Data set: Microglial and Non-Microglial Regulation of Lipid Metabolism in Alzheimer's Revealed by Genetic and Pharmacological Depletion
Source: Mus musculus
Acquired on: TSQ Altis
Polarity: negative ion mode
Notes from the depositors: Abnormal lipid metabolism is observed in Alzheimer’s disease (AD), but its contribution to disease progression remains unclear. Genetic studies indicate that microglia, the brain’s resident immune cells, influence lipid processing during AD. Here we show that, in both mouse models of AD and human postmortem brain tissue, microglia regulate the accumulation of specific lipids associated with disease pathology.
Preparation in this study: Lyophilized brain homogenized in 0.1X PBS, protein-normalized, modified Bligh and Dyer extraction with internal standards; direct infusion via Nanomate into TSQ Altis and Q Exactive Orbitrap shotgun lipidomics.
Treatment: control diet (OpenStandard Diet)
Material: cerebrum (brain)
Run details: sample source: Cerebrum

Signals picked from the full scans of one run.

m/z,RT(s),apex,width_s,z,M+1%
973.5,2,2.6e4,3,-,-
625.5,3,2.1e4,5,-,-
874.0,4,2.9e4,3,-,-
640.0,4,2.0e4,4,-,-
887.4,5,4.9e4,4,-,-
864.2,5,3.3e4,6,-,-
815.0,6,3.3e4,6,-,-
700.0,6,2.6e4,7,-,-
633.7,6,2.6e4,9,-,-
856.7,6,2.2e4,4,-,-
955.5,6,2.0e4,6,-,-
820.3,6,4.0e4,6,-,-
943.8,6,2.9e4,6,-,-
641.4,6,2.3e4,5,-,-
828.0,6,1.7e4,6,-,-
985.6,6,1.7e4,3,-,-
901.9,7,3.6e4,4,-,-
676.1,7,2.9e4,7,-,-
640.7,7,2.5e4,8,-,-
625.0,8,3.1e4,6,-,-
661.6,8,3.1e4,5,-,-
611.9,8,2.8e4,5,-,-
654.0,8,2.6e4,6,-,-
838.3,9,4.4e4,9,-,-
801.9,9,4.2e4,6,-,-
978.4,9,3.6e4,5,-,-
673.3,9,3.4e4,6,-,-
953.9,9,3.3e4,13,-,-
815.8,9,2.9e4,3,-,-
967.9,9,2.6e4,8,-,-
996.5,9,2.4e4,11,-,-
644.8,9,2.2e4,7,-,-
717.1,9,2.2e4,6,-,-
692.7,10,5.9e4,16,-,-
659.8,10,3.4e4,5,-,-
951.4,10,2.2e4,7,-,-
889.5,10,3.5e4,3,-,-
663.1,10,3.5e4,6,-,-
878.9,10,2.9e4,4,-,-
959.4,10,2.8e4,11,-,-
758.9,10,2.3e4,6,-,-
613.8,11,4.5e4,9,-,-
880.6,11,4.1e4,6,-,-
780.3,11,3.8e4,5,-,-
927.0,11,2.7e4,6,-,-
920.0,11,2.7e4,5,-,-
793.1,12,5.1e4,10,-,-
700.3,12,4.7e4,7,-,-
733.4,12,3.9e4,5,-,-
752.3,12,3.8e4,7,-,-
905.1,12,3.1e4,6,-,-
912.2,12,3.0e4,14,-,-
974.6,12,2.9e4,13,-,-
890.9,12,2.5e4,8,-,-
993.1,12,2.4e4,10,-,-
980.6,12,2.1e4,6,-,-
705.2,13,6.3e4,10,-,-
611.7,13,5.2e4,3,-,-
895.6,13,4.8e4,8,-,-
615.8,13,4.7e4,4,-,-
641.1,13,4.5e4,6,-,-
719.1,13,4.1e4,19,-,-
725.5,13,3.8e4,10,-,-
798.4,13,3.8e4,10,-,-
852.1,13,3.6e4,6,-,-
667.9,13,3.5e4,6,-,-
720.1,13,3.4e4,6,-,-
670.2,13,3.2e4,6,-,-
813.8,13,2.7e4,9,-,-
737.3,14,6.2e4,6,-,-
879.4,14,5.3e4,7,-,-
689.9,14,4.6e4,5,-,-
633.2,14,4.3e4,2,-,-
958.4,14,3.8e4,25,-,-
901.3,14,3.5e4,5,-,-
800.6,14,3.5e4,12,-,-
935.4,14,3.3e4,8,-,-
924.1,14,2.7e4,6,-,-
755.2,14,5.4e4,8,-,-
751.8,14,4.7e4,6,-,-
729.8,14,4.6e4,5,-,-
675.2,14,4.2e4,4,-,-
627.4,14,3.9e4,6,-,-
872.4,14,3.7e4,9,-,-
807.5,14,3.5e4,13,-,-
945.3,14,3.1e4,16,-,-
603.6,14,3.1e4,14,-,-
997.3,14,2.8e4,3,-,-
852.6,15,6.3e4,11,-,-
646.6,15,6.2e4,14,-,-
705.5,15,5.3e4,7,-,-
785.3,15,5.2e4,6,-,-
770.2,15,4.8e4,9,-,-
808.8,15,4.0e4,6,-,-
772.8,15,3.8e4,6,-,-
640.2,15,3.5e4,6,-,-
951.1,15,2.7e4,10,-,-
903.5,15,2.5e4,7,-,-
832.8,16,7.1e4,3,-,-
636.3,16,5.9e4,28,-,-
